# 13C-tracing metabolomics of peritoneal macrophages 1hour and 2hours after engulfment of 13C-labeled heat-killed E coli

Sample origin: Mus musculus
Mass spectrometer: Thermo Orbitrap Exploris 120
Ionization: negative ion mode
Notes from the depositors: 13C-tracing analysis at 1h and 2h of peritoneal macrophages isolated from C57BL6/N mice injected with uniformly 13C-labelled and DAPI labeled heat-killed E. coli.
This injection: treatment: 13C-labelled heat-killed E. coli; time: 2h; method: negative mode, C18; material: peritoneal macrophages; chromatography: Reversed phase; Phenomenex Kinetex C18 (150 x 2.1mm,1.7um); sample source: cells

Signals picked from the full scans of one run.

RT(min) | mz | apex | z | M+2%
1.63 | 145.963 | 1.3e6 | - | -
1.65 | 202.079 | 1.2e6 | - | -
1.67 | 116.929 | 1.4e6 | - | -
1.70 | 203.082 | 1.2e6 | 1 | -
1.71 | 103.040 | 1.0e6 | 1 | -
1.72 | 243.171 | 7.5e5 | 1 | -
1.73 | 239.078 | 1.3e6 | - | -
1.74 | 277.156 | 6.9e5 | 1 | -
1.74 | 168.989 | 1.2e6 | 1 | -
1.74 | 171.103 | 7.5e5 | - | -
1.76 | 221.082 | 2.4e6 | 1 | -
1.76 | 215.129 | 1.4e6 | 1 | -
1.76 | 241.074 | 7.1e5 | - | -
1.77 | 116.929 | 4.1e6 | - | -
1.79 | 447.187 | 1.1e6 | 1 | -
1.79 | 112.986 | 8.4e5 | - | -
1.79 | 248.080 | 7.4e6 | 2 | -
1.79 | 497.167 | 1.0e6 | 1 | 10
1.79 | 353.032 | 8.5e5 | - | -
1.79 | 249.078 | 7.7e5 | 2 | -
1.80 | 116.929 | 6.7e6 | - | -
1.80 | 251.096 | 1.1e6 | 1 | -
1.80 | 299.044 | 3.0e6 | 1 | 12
1.80 | 207.106 | 1.2e6 | - | -
1.80 | 255.088 | 8.0e5 | 2 | -
1.81 | 187.134 | 9.2e5 | 1 | -
1.81 | 228.161 | 8.4e5 | 1 | -
1.81 | 285.083 | 1.5e7 | 1 | 7
1.81 | 277.051 | 3.2e6 | - | -
1.81 | 112.986 | 9.9e5 | - | -
1.81 | 127.001 | 7.6e5 | - | -
1.81 | 276.054 | 7.2e5 | 1 | 43
1.82 | 286.083 | 1.3e6 | - | -
1.82 | 443.142 | 9.6e5 | 1 | -
1.82 | 239.078 | 3.5e7 | 1 | 7
1.82 | 299.099 | 8.7e6 | 1 | 7
1.82 | 275.054 | 7.8e6 | - | -
1.82 | 221.067 | 1.0e6 | 1 | 7
1.82 | 300.098 | 7.0e5 | - | -
1.83 | 240.077 | 3.6e6 | 1 | 6
1.83 | 533.224 | 2.2e6 | 1 | 6
1.83 | 339.003 | 1.4e6 | 1 | -
1.83 | 117.929 | 7.6e5 | - | -
1.84 | 117.929 | 9.6e5 | - | -
1.84 | 116.929 | 7.8e6 | - | -
1.85 | 315.181 | 7.1e5 | 1 | -
1.85 | 242.176 | 1.4e7 | 1 | 1
1.87 | 619.261 | 1.3e6 | 1 | 7
1.87 | 141.017 | 1.1e6 | - | -
1.87 | 201.150 | 6.6e5 | 1 | -
1.87 | 161.100 | 9.0e5 | - | -
1.87 | 283.104 | 9.7e5 | 1 | -
1.88 | 243.160 | 2.6e6 | 1 | -
1.88 | 237.098 | 1.5e6 | - | -
1.88 | 253.145 | 8.5e5 | 1 | -
1.88 | 127.001 | 7.5e5 | - | -
1.88 | 345.050 | 6.7e5 | 1 | 13
1.88 | 207.106 | 2.3e6 | - | -
1.89 | 221.121 | 1.1e7 | 1 | 1
1.89 | 161.100 | 1.0e6 | 1 | -
1.90 | 705.298 | 8.0e5 | 1 | 10
1.90 | 221.121 | 1.2e7 | - | -
1.90 | 134.895 | 2.4e6 | - | -
1.91 | 207.106 | 2.3e6 | - | -
1.91 | 277.184 | 2.4e6 | 1 | 5
1.92 | 145.963 | 1.6e6 | - | -
1.92 | 297.153 | 8.9e6 | 1 | 4
1.92 | 136.892 | 8.7e5 | - | -
1.92 | 265.148 | 1.2e7 | 1 | 4
1.92 | 215.165 | 1.9e6 | 1 | -
1.92 | 791.334 | 6.7e5 | 1 | -
1.93 | 213.150 | 4.3e6 | 1 | -
1.93 | 207.106 | 2.1e6 | - | -
1.93 | 291.200 | 1.7e6 | 1 | 8
1.94 | 555.273 | 1.0e6 | 1 | -
1.94 | 211.127 | 8.9e5 | - | -
1.95 | 311.169 | 2.7e7 | 1 | 5
1.95 | 279.164 | 8.6e5 | - | -
1.96 | 293.176 | 5.6e6 | 1 | -
1.96 | 309.174 | 2.7e6 | 1 | 7
1.96 | 165.056 | 8.7e5 | 1 | -
1.97 | 325.184 | 2.7e7 | 1 | 4
1.97 | 353.200 | 2.6e6 | 1 | 5
1.98 | 277.145 | 1.2e6 | 1 | -
1.98 | 421.227 | 7.1e5 | 1 | -
1.98 | 293.180 | 2.7e6 | 1 | -
1.98 | 509.289 | 1.8e6 | 1 | -
1.98 | 397.227 | 1.0e6 | 1 | -
1.98 | 227.165 | 6.7e5 | 1 | -
1.99 | 143.108 | 1.2e6 | 1 | -
2.00 | 145.963 | 1.7e6 | - | -
2.00 | 136.892 | 1.4e6 | - | -
2.01 | 339.200 | 1.7e7 | 1 | 5
2.01 | 599.320 | 2.1e6 | 1 | -
2.01 | 351.073 | 2.1e6 | 1 | 7
2.01 | 365.088 | 3.1e6 | 1 | 7
2.01 | 143.108 | 1.5e6 | 1 | -
2.01 | 136.892 | 1.5e6 | - | -
2.01 | 337.206 | 1.2e6 | 1 | -
2.01 | 524.300 | 9.6e5 | 1 | -
2.02 | 473.283 | 1.3e6 | 1 | -
2.03 | 417.211 | 1.1e6 | 1 | -
2.03 | 239.060 | 6.1e6 | 1 | 11
2.03 | 223.028 | 2.3e6 | 1 | 11
2.03 | 240.059 | 9.8e5 | - | -
2.03 | 381.232 | 7.5e5 | - | -
2.06 | 136.892 | 1.9e6 | - | -
2.06 | 243.197 | 1.6e6 | 1 | -
2.06 | 239.129 | 1.4e6 | 1 | -
2.06 | 357.123 | 1.2e6 | - | -
2.06 | 395.244 | 1.1e6 | 1 | -
2.06 | 366.222 | 1.5e6 | - | -
2.07 | 285.207 | 8.1e5 | - | -
2.08 | 136.892 | 2.7e6 | - | -
2.09 | 371.138 | 8.1e5 | 1 | 16
2.10 | 157.123 | 1.6e7 | 1 | -
2.10 | 487.419 | 4.2e6 | 1 | 8
2.10 | 429.180 | 1.5e6 | - | -
2.10 | 463.328 | 1.5e6 | 1 | -
2.10 | 135.895 | 1.1e6 | - | -
2.10 | 473.218 | 1.0e7 | 1 | 5
2.10 | 459.203 | 3.8e6 | 1 | 5
2.10 | 449.174 | 1.9e6 | 1 | 29
2.10 | 446.171 | 1.0e6 | - | -
2.11 | 419.152 | 4.9e6 | 1 | 46
2.11 | 255.197 | 2.4e6 | 1 | -
2.11 | 211.134 | 3.4e6 | 1 | -
2.12 | 366.222 | 2.9e6 | - | -
2.13 | 134.895 | 8.8e6 | - | -
2.13 | 313.239 | 1.1e6 | 1 | -
2.14 | 134.895 | 6.8e6 | - | -
2.14 | 391.289 | 8.3e5 | - | -
2.14 | 365.164 | 5.8e6 | - | -
2.14 | 500.278 | 8.1e5 | 1 | -
2.14 | 443.196 | 7.1e5 | - | -
2.15 | 171.139 | 2.3e6 | - | -
2.15 | 315.254 | 1.2e7 | 1 | 1
2.15 | 351.231 | 2.2e6 | 1 | 34
2.15 | 383.175 | 1.0e6 | - | -
2.16 | 257.176 | 1.9e7 | 1 | -
2.16 | 587.471 | 3.7e6 | 1 | 9
2.16 | 563.381 | 1.6e6 | 1 | -
2.16 | 323.223 | 8.8e5 | 1 | -
2.16 | 428.874 | 8.4e5 | - | -
2.16 | 366.163 | 6.6e5 | - | -
2.16 | 465.306 | 1.8e6 | 1 | -
2.17 | 389.273 | 1.1e6 | - | -
2.17 | 136.892 | 2.8e6 | - | -
2.18 | 313.079 | 2.4e6 | - | -
2.19 | 171.139 | 1.7e7 | 1 | -
2.19 | 501.435 | 5.3e6 | 1 | 5
2.19 | 477.344 | 2.0e6 | 1 | -
2.19 | 325.239 | 8.8e5 | 1 | -
2.19 | 136.892 | 3.9e6 | - | -
2.20 | 425.185 | 5.7e6 | 1 | -
2.20 | 145.963 | 2.0e6 | - | -
2.20 | 611.402 | 9.8e5 | 1 | 20
2.21 | 375.294 | 9.4e7 | 1 | 3
2.21 | 305.197 | 3.2e7 | 1 | 6
2.21 | 351.203 | 2.8e7 | 1 | -
2.21 | 519.391 | 1.1e7 | 1 | 6
2.21 | 534.410 | 5.7e6 | - | -
2.21 | 453.271 | 5.0e6 | 1 | -
2.21 | 271.228 | 4.8e6 | 1 | -
2.21 | 411.170 | 3.9e6 | 1 | 12
2.21 | 468.290 | 2.6e6 | 1 | -
2.21 | 367.215 | 2.4e6 | 1 | -
2.21 | 306.197 | 2.1e6 | 1 | -
2.21 | 403.289 | 1.7e6 | - | -
2.21 | 389.326 | 1.7e6 | 1 | -
2.21 | 389.296 | 1.7e6 | - | -
2.21 | 352.202 | 1.4e6 | - | -
2.21 | 327.254 | 1.3e6 | 1 | -
2.21 | 617.482 | 9.6e5 | - | -
2.21 | 362.282 | 8.6e5 | - | -
2.21 | 486.352 | 7.9e5 | - | -
2.21 | 366.222 | 5.8e6 | - | -
2.21 | 202.079 | 3.8e6 | - | -
2.21 | 347.262 | 9.3e5 | 1 | -
2.22 | 865.503 | 6.8e6 | 1 | -
2.22 | 313.239 | 9.3e5 | 1 | -
2.22 | 535.413 | 8.1e5 | - | -
2.23 | 449.295 | 2.7e6 | 1 | 35
2.23 | 367.223 | 7.4e5 | - | -
2.23 | 361.278 | 2.9e6 | - | -
2.23 | 407.266 | 2.6e6 | 1 | -
2.23 | 593.373 | 1.7e6 | 1 | 10
2.23 | 579.358 | 1.0e6 | 1 | -
2.23 | 405.304 | 8.4e5 | - | -
2.23 | 389.309 | 2.6e8 | 1 | 4
2.23 | 365.218 | 3.7e7 | - | -
2.23 | 533.406 | 1.8e7 | - | -
2.23 | 116.929 | 1.6e7 | - | -
2.23 | 467.287 | 1.2e7 | - | -
2.23 | 841.503 | 1.1e7 | 1 | -
2.23 | 473.385 | 2.5e6 | 1 | -
2.23 | 604.462 | 1.8e6 | 1 | -
2.23 | 269.212 | 1.4e6 | 1 | -
2.23 | 417.341 | 1.3e6 | 1 | -
2.23 | 255.233 | 1.2e6 | - | -
